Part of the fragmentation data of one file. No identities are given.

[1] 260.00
strong (>30%): 65.000
medium (5-30%): 92.000 152.000 210.000
